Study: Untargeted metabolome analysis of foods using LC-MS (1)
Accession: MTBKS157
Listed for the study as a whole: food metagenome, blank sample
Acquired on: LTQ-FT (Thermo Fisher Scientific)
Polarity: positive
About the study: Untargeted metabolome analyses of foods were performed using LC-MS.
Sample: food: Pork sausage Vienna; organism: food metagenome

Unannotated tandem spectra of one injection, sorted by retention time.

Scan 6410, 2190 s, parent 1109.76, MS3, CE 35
Large (above 15% of base peak): 993.9099 / 1041.6770 / 1044.8789 / 1077.5576. Small (below 15%): 462.5746 / 478.9997 / 601.7039 / 629.9060 / 721.0703 / 845.5470 / 895.2673 / 920.1024 / 928.6387 / 929.5621 / 944.2343 / 961.2679 / 969.5306 / 979.8599 / 1012.3850 / 1035.3997 / 1045.9636 / 1079.1855.

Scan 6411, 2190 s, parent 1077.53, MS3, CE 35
Large (above 15% of base peak): 894.9054 / 898.8081 / 929.4487 / 943.6613 / 979.5297 / 980.3505 / 1013.6090 / 1058.6743 / 1068.0687. Small (below 15%): 692.6976 / 776.7221 / 811.7712 / 846.9042 / 900.6815 / 954.5907 / 993.9186 / 997.9917 / 1028.2798 / 1044.6844.

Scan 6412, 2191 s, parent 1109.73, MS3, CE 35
Large (above 15% of base peak): 600.1185 / 769.8308 / 858.4843 / 928.4637 / 943.9229 / 952.0952 / 966.2933 / 1020.4832 / 1035.9420 / 1044.7008 / 1045.4806 / 1050.4766 / 1053.6515 / 1071.6680 / 1077.4766 / 1089.6886 / 1093.5044. Small (below 15%): 517.1580 / 694.5884 / 776.5808 / 853.2548 / 1059.9468.

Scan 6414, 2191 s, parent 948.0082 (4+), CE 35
Large (above 15% of base peak): 812.7625 / 1077.2999 / 1109.7095 / 1875.7587 / 1938.5758 / 1972.4125 / 1983.1251 / 1990.7687 / 1998.8269. Small (below 15%): 561.3878 / 919.3642 / 1078.0734 / 1141.7983 / 1924.9489 / 1946.8616 / 1953.0128 / 1955.4115 / 1962.1116 / 1967.3601 / 1975.6683 / 1977.5209 / 1990.1252.

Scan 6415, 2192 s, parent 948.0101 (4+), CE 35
Large (above 15% of base peak): 812.7480 / 919.3531 / 1077.0839 / 1109.5225 / 1141.8550 / 1354.7421 / 1850.4132 / 1931.8595 / 1932.7000 / 1952.7474. Small (below 15%): 561.3684 / 832.2582 / 856.6694 / 915.0406 / 928.6838 / 1071.0090 / 1174.2485 / 1225.6199 / 1939.8561 / 1991.5935 / 1995.4592 / 1997.4093.

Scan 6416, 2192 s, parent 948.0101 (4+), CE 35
Large (above 15% of base peak): 812.9124 / 919.6262 / 1077.1827 / 1077.8108 / 1109.2506 / 1109.8878 / 1141.9136 / 1142.5299 / 1855.4159 / 1892.0183 / 1893.9955 / 1905.5426 / 1926.2502 / 1986.6696 / 1996.0411. Small (below 15%): 464.3875 / 561.3714 / 832.8176 / 1225.8458 / 1354.6450 / 1992.6793 / 1999.6941.

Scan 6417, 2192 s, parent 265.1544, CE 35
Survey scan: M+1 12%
Large (above 15% of base peak): 166.0675. Small (below 15%): 119.9872 / 219.1560 / 247.0935.

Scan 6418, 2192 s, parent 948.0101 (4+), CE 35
Large (above 15% of base peak): 812.9169 / 832.6949 / 1077.5211 / 1109.7998 / 1142.1569. Small (below 15%): 464.3301 / 561.4401 / 856.9701 / 912.7145 / 919.6135 / 920.2609 / 928.6835 / 1078.4419 / 1110.4980 / 1142.8063 / 1174.9943 / 1225.9009 / 1354.6989 / 1355.7960 / 1940.4202 / 1971.4359 / 1999.8224.

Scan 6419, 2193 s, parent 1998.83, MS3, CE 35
Large (above 15% of base peak): 1877.7688 / 1887.5447 / 1937.7012 / 1939.3367 / 1942.0916 / 1952.5044 / 1961.4211 / 1962.7124 / 1963.8298 / 1964.4548 / 1972.2329 / 1974.2332 / 1979.3293 / 1982.4453. Small (below 15%): 1737.0864 / 1815.0132 / 1828.5562 / 1894.2354 / 1943.2522 / 1945.0398 / 1976.8674 / 1993.5588.

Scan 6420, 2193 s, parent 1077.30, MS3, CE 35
Large (above 15% of base peak): 550.3608 / 614.6105 / 794.5818 / 799.2430 / 818.1646 / 846.5095 / 895.3687 / 896.5511 / 943.6841 / 944.5630 / 979.1488 / 1012.7725 / 1020.9388 / 1025.6229 / 1044.8083 / 1053.5254. Small (below 15%): 721.4454 / 798.0986 / 859.7297 / 898.4828 / 981.1735 / 1003.0885.

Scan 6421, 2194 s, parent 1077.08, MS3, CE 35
Large (above 15% of base peak): 846.5658 / 895.2429 / 943.5658 / 944.2151 / 961.0422 / 979.3127 / 1012.4808 / 1021.2671 / 1045.0125. Small (below 15%): 658.6859 / 847.1797 / 865.4167 / 881.1008 / 896.4946 / 898.6090 / 904.8280 / 931.7100 / 980.1460 / 1013.5244 / 1029.6764 / 1046.5935 / 1067.9309.

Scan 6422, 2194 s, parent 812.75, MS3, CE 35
Large (above 15% of base peak): 462.8306 / 546.9668 / 550.5106 / 595.9973 / 624.1443 / 663.4413 / 672.5070 / 685.4571 / 721.1689 / 756.6860 / 769.5881 / 780.3665 / 789.2221 / 798.2762 / 803.6771. Small (below 15%): 271.2841 / 464.5260 / 647.4799 / 742.2717 / 745.5909 / 794.5361.

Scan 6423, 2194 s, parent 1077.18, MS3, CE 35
Large (above 15% of base peak): 637.3747 / 818.2003 / 894.9663 / 895.6302 / 908.2030 / 931.6509 / 943.5718 / 944.1858 / 953.0481 / 961.3643 / 979.1531 / 997.9017 / 1003.5137 / 1012.9102 / 1015.8115 / 1020.8412 / 1045.1515 / 1053.2964 / 1068.0908. Small (below 15%): 789.5239 / 846.7601 / 980.8384.

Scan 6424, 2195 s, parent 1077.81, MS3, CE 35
Large (above 15% of base peak): 531.6260 / 663.5436 / 674.1589 / 712.4734 / 896.1696 / 931.2134 / 943.5522 / 944.4564 / 950.8583 / 952.7355 / 961.2516 / 967.7639 / 971.2267 / 993.1980 / 1003.5481 / 1006.4651 / 1012.5786 / 1017.8848. Small (below 15%): 572.4813 / 727.6976 / 794.5266 / 979.8528.

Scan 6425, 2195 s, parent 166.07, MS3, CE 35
Large (above 15% of base peak): 119.9824. Small (below 15%): 147.7012 / 148.9113.

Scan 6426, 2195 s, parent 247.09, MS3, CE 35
Large (above 15% of base peak): 219.1269 / 228.8948. Small (below 15%): 149.0735 / 204.9199.

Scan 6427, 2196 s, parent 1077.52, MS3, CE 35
Large (above 15% of base peak): 438.1891 / 663.4202 / 733.9507 / 770.0089 / 794.5476 / 894.9921 / 896.2076 / 897.2815 / 928.4967 / 944.1555 / 944.7726 / 962.0314 / 970.0215 / 979.2235 / 979.8793 / 1008.2589 / 1012.8396 / 1013.4573 / 1021.3286 / 1045.1995 / 1055.8481 / 1068.3429.

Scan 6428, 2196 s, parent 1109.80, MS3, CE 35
Large (above 15% of base peak): 944.2446 / 961.2097 / 993.7299 / 1025.9912 / 1036.1130 / 1045.0548 / 1077.1840 / 1077.8140 / 1095.3389. Small (below 15%): 420.0854 / 550.3495 / 918.5094 / 929.7125 / 946.8087 / 979.0525 / 979.7247 / 996.8765 / 1027.6433 / 1035.1302 / 1062.3615 / 1073.9199 / 1098.1746.

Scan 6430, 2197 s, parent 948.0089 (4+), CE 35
Large (above 15% of base peak): 812.9109 / 919.7026 / 1077.4991 / 1109.9470 / 1142.1060 / 1917.2844 / 1978.9366 / 1990.5560. Small (below 15%): 464.2587 / 561.4156 / 808.6786 / 832.5919 / 912.9229 / 915.1494 / 929.1387 / 979.2520 / 1071.4458 / 1109.2833 / 1225.8892 / 1354.6969 / 1355.7902 / 1995.3522.

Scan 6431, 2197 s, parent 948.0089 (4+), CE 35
Large (above 15% of base peak): 1076.9872 / 1950.1967 / 1958.7654 / 1982.1761 / 1986.6370 / 1987.8171. Small (below 15%): 561.3188 / 808.2985 / 812.4678 / 899.9235 / 919.2696 / 1109.4166 / 1115.7264 / 1141.7061 / 1147.6577 / 1354.7811 / 1782.5048 / 1887.6737 / 1905.7449 / 1954.9650 / 1974.6335 / 1999.2455.

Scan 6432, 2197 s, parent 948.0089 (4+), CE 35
Large (above 15% of base peak): 813.0132 / 832.6138 / 919.8500 / 1077.1294 / 1077.8634 / 1109.8595 / 1142.0548 / 1927.4518. Small (below 15%): 561.4236 / 856.5201 / 912.8505 / 929.6198 / 1110.6411 / 1142.9497 / 1148.3358 / 1174.6958 / 1226.0765 / 1354.7487 / 1355.6866 / 1961.0597 / 1967.9508 / 1973.1740.

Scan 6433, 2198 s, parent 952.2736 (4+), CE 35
Large (above 15% of base peak): 1906.1019 / 1909.8645 / 1958.2854 / 1986.3762 / 1988.8938 / 1996.6759. Small (below 15%): 878.0433 / 898.4890 / 1000.3247 / 1750.9402 / 1854.4359 / 1875.0695 / 1916.5906 / 1927.9734 / 1932.6444 / 1952.0167 / 1957.2719 / 1960.3812 / 1976.5157 / 1977.7428 / 1985.5094 / 1993.0084.

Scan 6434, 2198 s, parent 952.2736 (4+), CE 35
Large (above 15% of base peak): 886.1769 / 903.1435 / 919.8419 / 991.4733 / 1082.8152 / 1099.6831 / 1116.1304 / 1354.6683 / 1851.4417 / 1894.7162 / 1920.4387 / 1922.0250 / 1935.3616 / 1941.2864 / 1944.5374 / 1947.1106 / 1948.2677 / 1957.0261 / 1966.8629 / 1980.2004 / 1996.5754 / 1998.2814.

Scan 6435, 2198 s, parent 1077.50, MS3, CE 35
Large (above 15% of base peak): 446.3899 / 663.9254 / 882.8400 / 886.7970 / 894.9392 / 895.6200 / 899.6360 / 902.2743 / 929.1963 / 944.0707 / 961.0557 / 961.8000 / 979.5693 / 993.7312 / 995.6121 / 1012.6786 / 1013.4816 / 1021.5715 / 1045.2031 / 1048.8212 / 1054.0361 / 1068.0671.

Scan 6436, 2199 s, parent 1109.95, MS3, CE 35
Large (above 15% of base peak): 896.5553 / 908.7422 / 944.2281 / 992.6362 / 994.0023 / 1035.8202 / 1045.1719 / 1077.4541 / 1078.0845. Small (below 15%): 463.0960 / 720.9485 / 951.8989 / 955.5455 / 961.4270 / 962.4946 / 988.9514 / 1014.2773 / 1036.6208 / 1045.9431 / 1054.1615 / 1066.5784 / 1068.2032.

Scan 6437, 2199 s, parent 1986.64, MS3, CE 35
Large (above 15% of base peak): 1811.7651 / 1857.5251 / 1910.7556 / 1959.3743 / 1974.4785 / 1983.7014. Small (below 15%): 1807.4092 / 1815.0920 / 1872.0481 / 1881.1899 / 1901.8313 / 1912.6160 / 1913.8220 / 1918.4836 / 1927.1516 / 1929.8464 / 1952.9868 / 1961.4949 / 1972.9094 / 1979.9355 / 1984.9500.

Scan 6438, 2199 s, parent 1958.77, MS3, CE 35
Large (above 15% of base peak): 1781.8691 / 1882.2522 / 1903.6448 / 1945.0186 / 1955.7717. Small (below 15%): 927.3722 / 1822.8835 / 1842.3586 / 1870.0005 / 1875.2046 / 1877.6077 / 1882.9268 / 1885.0291 / 1910.5852 / 1917.3101 / 1918.0132 / 1924.2158 / 1932.8176 / 1950.6470 / 1952.1206 / 1954.3098 / 1956.9995.

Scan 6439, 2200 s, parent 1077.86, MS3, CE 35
Large (above 15% of base peak): 550.4213 / 596.3235 / 615.3054 / 644.0457 / 770.4756 / 794.5535 / 818.3845 / 846.5271 / 887.9509 / 895.5186 / 896.9456 / 928.9586 / 943.5602 / 944.4521 / 979.3848 / 980.3739 / 1012.7914 / 1021.5354 / 1029.7686 / 1045.7732 / 1054.1428 / 1060.7363.

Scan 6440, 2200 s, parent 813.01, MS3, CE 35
Large (above 15% of base peak): 401.3930 / 538.0122 / 546.9228 / 550.4355 / 624.0374 / 672.7484 / 707.4359 / 721.0133 / 721.6238 / 756.3879 / 757.1502 / 769.5071 / 770.1566 / 789.2589. Small (below 15%): 394.1534 / 525.2144 / 547.6552 / 551.5683 / 560.0803 / 595.5173 / 722.5516 / 794.7371.

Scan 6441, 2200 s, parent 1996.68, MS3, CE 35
Large (above 15% of base peak): 1878.7678 / 1962.7151 / 1984.3108. Small (below 15%): 1830.5571 / 1851.0947 / 1852.9844 / 1855.1711 / 1867.9451 / 1875.7793 / 1894.7063 / 1907.3184 / 1913.7161 / 1916.1960 / 1937.7974 / 1939.1704 / 1941.5540 / 1947.9124 / 1959.3577 / 1970.9661 / 1979.4172 / 1989.0010 / 1995.1057.

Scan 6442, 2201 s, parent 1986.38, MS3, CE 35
Large (above 15% of base peak): 1904.8906 / 1921.1980 / 1947.9966 / 1966.4060 / 1969.9182 / 1977.4661 / 1982.2869 / 1983.0251. Small (below 15%): 1793.9282 / 1833.9480 / 1855.2815 / 1858.4900 / 1903.3499 / 1912.1653 / 1915.5603 / 1932.1494 / 1937.5935 / 1938.7754 / 1942.8667 / 1958.7456 / 1967.7456 / 1986.4033.

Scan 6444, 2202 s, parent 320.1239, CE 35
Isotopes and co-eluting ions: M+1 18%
Large (above 15% of base peak): 284.0941 / 302.0976. Small (below 15%): 188.1200 / 205.1064 / 260.1752 / 274.0942 / 285.0730 / 303.1834.

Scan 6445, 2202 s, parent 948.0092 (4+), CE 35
Large (above 15% of base peak): 812.5720 / 832.1938 / 1076.9908 / 1109.4557 / 1141.8855 / 1354.8068 / 1896.4075 / 1977.7435 / 1990.4617 / 1998.9235. Small (below 15%): 561.3176 / 911.4296 / 919.4432 / 928.6311 / 1052.3579 / 1077.8569 / 1104.8385 / 1225.4438 / 1904.2325 / 1941.1653 / 1949.1160 / 1953.6389.

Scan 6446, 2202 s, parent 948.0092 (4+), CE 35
Large (above 15% of base peak): 812.7125 / 813.3682 / 919.8115 / 1077.7112 / 1109.8981 / 1142.0586. Small (below 15%): 464.3038 / 561.3477 / 857.0748 / 912.6713 / 915.3731 / 929.0655 / 1077.0720 / 1110.7729 / 1142.7383 / 1225.8872 / 1354.7045 / 1355.7371 / 1356.7441 / 1859.0992 / 1975.6649 / 1995.3751.

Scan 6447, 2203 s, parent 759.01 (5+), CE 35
Large (above 15% of base peak): 606.0949 / 611.9273 / 653.1349 / 735.3924 / 812.6784 / 868.8056 / 895.2500 / 917.2967 / 928.7824 / 979.2695 / 1862.1169 / 1866.6731 / 1917.6429 / 1957.4542 / 1967.5060 / 1998.7865. Small (below 15%): 629.3796 / 685.8088 / 857.1181 / 919.5452 / 1016.1423 / 1985.3954.

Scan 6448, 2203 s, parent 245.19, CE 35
Large (above 15% of base peak): 85.9922 / 199.1320 / 227.0302. Small (below 15%): 132.0517 / 201.1150 / 214.8431 / 216.7935 / 228.9930 / 231.0444.

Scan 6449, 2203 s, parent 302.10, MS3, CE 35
Large (above 15% of base peak): 284.0786 / 285.1519. Small (below 15%): 130.0088 / 168.2586 / 185.2078 / 188.0584 / 215.1665 / 223.0805 / 229.1826 / 238.1995 / 241.3124 / 256.2141 / 258.1763 / 260.1673 / 267.1298 / 274.1298.

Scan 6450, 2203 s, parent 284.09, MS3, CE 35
Large (above 15% of base peak): 238.1940 / 256.1910. Small (below 15%): 129.9879 / 170.0804 / 187.1867 / 195.1238 / 210.0746 / 214.1329 / 220.9779 / 223.2072 / 228.0038 / 239.0778 / 241.8218 / 266.1256 / 267.0507.

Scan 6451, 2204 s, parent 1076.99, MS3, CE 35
Large (above 15% of base peak): 517.7006 / 550.4879 / 809.0192 / 818.1368 / 827.6851 / 846.6731 / 864.0201 / 895.2289 / 896.2640 / 928.6698 / 937.2622 / 943.5272 / 960.8514 / 969.8726 / 979.0376 / 993.2913 / 1012.4418 / 1035.7397 / 1044.7653 / 1053.3356. Small (below 15%): 811.0493 / 917.4647.

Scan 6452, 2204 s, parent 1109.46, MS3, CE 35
Large (above 15% of base peak): 446.2301 / 983.7001 / 1027.7423. Small (below 15%): 479.3789 / 962.4128.

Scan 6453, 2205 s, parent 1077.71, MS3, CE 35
Large (above 15% of base peak): 637.3605 / 895.5402 / 896.7236 / 943.8572 / 944.7360 / 961.6091 / 979.2366 / 980.0787 / 1012.6443 / 1013.3330 / 1026.1707 / 1045.3052. Small (below 15%): 551.5365 / 798.9678 / 846.7859 / 851.6849 / 898.5157 / 965.6444 / 973.2415 / 993.9502 / 1021.8365 / 1036.0874.

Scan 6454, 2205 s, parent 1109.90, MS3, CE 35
Large (above 15% of base peak): 993.7990 / 1035.6968 / 1044.8571 / 1045.5208 / 1077.3553. Small (below 15%): 685.6978 / 712.3443 / 769.5825 / 895.5485 / 929.1785 / 944.0775 / 960.8048 / 984.6511 / 1002.1074 / 1034.6144 / 1053.9404 / 1055.7827 / 1057.2041 / 1058.1130 / 1085.6211 / 1094.8752 / 1097.7949.

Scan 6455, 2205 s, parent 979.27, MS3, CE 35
Large (above 15% of base peak): 708.0526 / 798.0543 / 805.0096 / 851.0000 / 873.6174 / 881.9803 / 970.2121. Small (below 15%): 468.8514 / 550.5642 / 620.7609 / 688.8031 / 953.4529 / 956.5322 / 964.9907 / 972.0842.

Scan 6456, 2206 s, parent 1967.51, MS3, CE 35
Large (above 15% of base peak): 1883.5728 / 1932.8738 / 1950.2676 / 1952.2729 / 1958.9341 / 1965.3250. Small (below 15%): 1308.0759 / 1761.9946 / 1801.1851 / 1839.2578 / 1842.1663 / 1859.0430 / 1871.1543 / 1895.9421 / 1897.0027 / 1902.7205 / 1914.4761 / 1923.6860 / 1941.0637 / 1944.2734 / 1952.9729 / 1964.1199.

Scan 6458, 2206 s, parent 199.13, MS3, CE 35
Large (above 15% of base peak): 85.9974.

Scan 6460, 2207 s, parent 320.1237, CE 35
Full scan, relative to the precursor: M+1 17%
Large (above 15% of base peak): 284.0663 / 285.1642 / 302.1346. Small (below 15%): 130.0203 / 188.1181 / 205.0961 / 260.1291 / 274.1365 / 303.1107.

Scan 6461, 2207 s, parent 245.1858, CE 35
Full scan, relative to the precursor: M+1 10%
Large (above 15% of base peak): 86.0004 / 199.0761 / 227.1577. Small (below 15%): 132.0576 / 185.0777 / 216.9197.

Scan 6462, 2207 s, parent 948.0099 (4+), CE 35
Large (above 15% of base peak): 812.5287 / 1077.0327 / 1109.3835 / 1141.8364 / 1756.5189 / 1887.4539 / 1900.0696 / 1980.4415 / 1982.7260 / 1996.1434 / 1999.0402. Small (below 15%): 561.3725 / 807.9874 / 832.1712 / 880.1352 / 919.2596 / 1354.8796 / 1786.0197 / 1803.1628 / 1822.4928 / 1940.8395 / 1995.1158.

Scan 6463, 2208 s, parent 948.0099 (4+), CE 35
Large (above 15% of base peak): 813.1553 / 919.7180 / 1077.6831 / 1078.4500 / 1110.2698 / 1924.5222 / 1979.2079. Small (below 15%): 464.3259 / 561.4111 / 832.8206 / 1077.0372 / 1109.5436 / 1142.2817 / 1143.0883 / 1174.9340 / 1226.1348 / 1354.6942 / 1355.7476 / 1955.9099 / 1974.1863 / 1981.4343 / 1996.8702.

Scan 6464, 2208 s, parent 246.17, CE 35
Large (above 15% of base peak): 187.0770. Small (below 15%): 85.9850 / 86.9800 / 144.0545 / 199.8976 / 227.1461 / 228.0845 / 228.8142.

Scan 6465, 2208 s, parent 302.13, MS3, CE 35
Large (above 15% of base peak): 284.0966 / 285.1312. Small (below 15%): 129.9813 / 168.0936 / 185.1086 / 188.0730 / 197.2424 / 215.1052 / 229.1201 / 238.1594 / 241.1590 / 243.0954 / 256.1724 / 258.1159 / 260.2089 / 267.0685 / 274.1114.

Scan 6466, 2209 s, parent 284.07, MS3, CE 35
Large (above 15% of base peak): 169.9869 / 238.1408 / 256.1537. Small (below 15%): 130.1861 / 187.2159 / 213.9080 / 214.9491 / 222.9670 / 239.0118 / 266.5244 / 267.1425.

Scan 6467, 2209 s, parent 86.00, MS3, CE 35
Large (above 15% of base peak): 68.9410.

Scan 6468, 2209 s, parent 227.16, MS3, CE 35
Large (above 15% of base peak): 199.0579. Small (below 15%): 85.5511 / 98.0225 / 99.0404 / 123.1621 / 143.0372 / 180.8262.

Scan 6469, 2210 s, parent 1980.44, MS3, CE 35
Large (above 15% of base peak): 1893.0601 / 1921.4463 / 1973.2532 / 1978.0872. Small (below 15%): 1590.3501 / 1729.5364 / 1873.5325 / 1875.2188 / 1878.6677 / 1886.1338 / 1897.1953 / 1917.5049 / 1918.9036 / 1942.2644 / 1946.3169 / 1950.6731 / 1974.4080.

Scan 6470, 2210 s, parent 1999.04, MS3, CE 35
Large (above 15% of base peak): 1615.1123 / 1783.5757 / 1902.5693 / 1931.9885 / 1937.2822 / 1944.3079 / 1946.4216 / 1972.1467 / 1973.4250 / 1984.1406 / 1992.7664. Small (below 15%): 1844.2842 / 1865.7197 / 1876.0322 / 1913.2490 / 1921.7483 / 1938.5535 / 1947.4373 / 1953.8943 / 1967.8860 / 1984.9514 / 1995.7800.

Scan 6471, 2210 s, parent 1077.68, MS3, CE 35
Large (above 15% of base peak): 366.8759 / 479.7448 / 550.4353 / 686.3289 / 784.4838 / 846.9030 / 895.4536 / 896.7041 / 930.0710 / 943.5187 / 944.3606 / 945.1290 / 961.7460 / 970.6777 / 979.5079 / 986.4479 / 1003.7488 / 1012.8628 / 1020.9465 / 1045.3907 / 1058.7933 / 1068.1549.

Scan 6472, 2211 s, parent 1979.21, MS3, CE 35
Large (above 15% of base peak): 1797.9065 / 1883.2395 / 1896.0264 / 1935.0811 / 1947.9644 / 1964.5603. Small (below 15%): 1756.3171 / 1781.5505 / 1792.8696 / 1815.4011 / 1840.4436 / 1876.4551 / 1892.4644 / 1914.1799 / 1941.3308 / 1942.8269 / 1954.7476 / 1959.5833 / 1966.3296 / 1972.3264 / 1973.1521 / 1974.7969.

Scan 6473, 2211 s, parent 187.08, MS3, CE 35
Large (above 15% of base peak): 84.8485 / 168.6741.

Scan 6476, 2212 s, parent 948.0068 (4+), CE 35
Large (above 15% of base peak): 812.8747 / 919.5390 / 1077.3069 / 1109.6478 / 1141.9865 / 1994.3767. Small (below 15%): 464.4102 / 561.3803 / 832.4637 / 856.6727 / 928.8660 / 1025.7842 / 1174.5009 / 1225.4878 / 1354.7190 / 1355.7699 / 1841.5118 / 1899.9264 / 1958.6652 / 1967.3641 / 1988.4708 / 1989.8041.
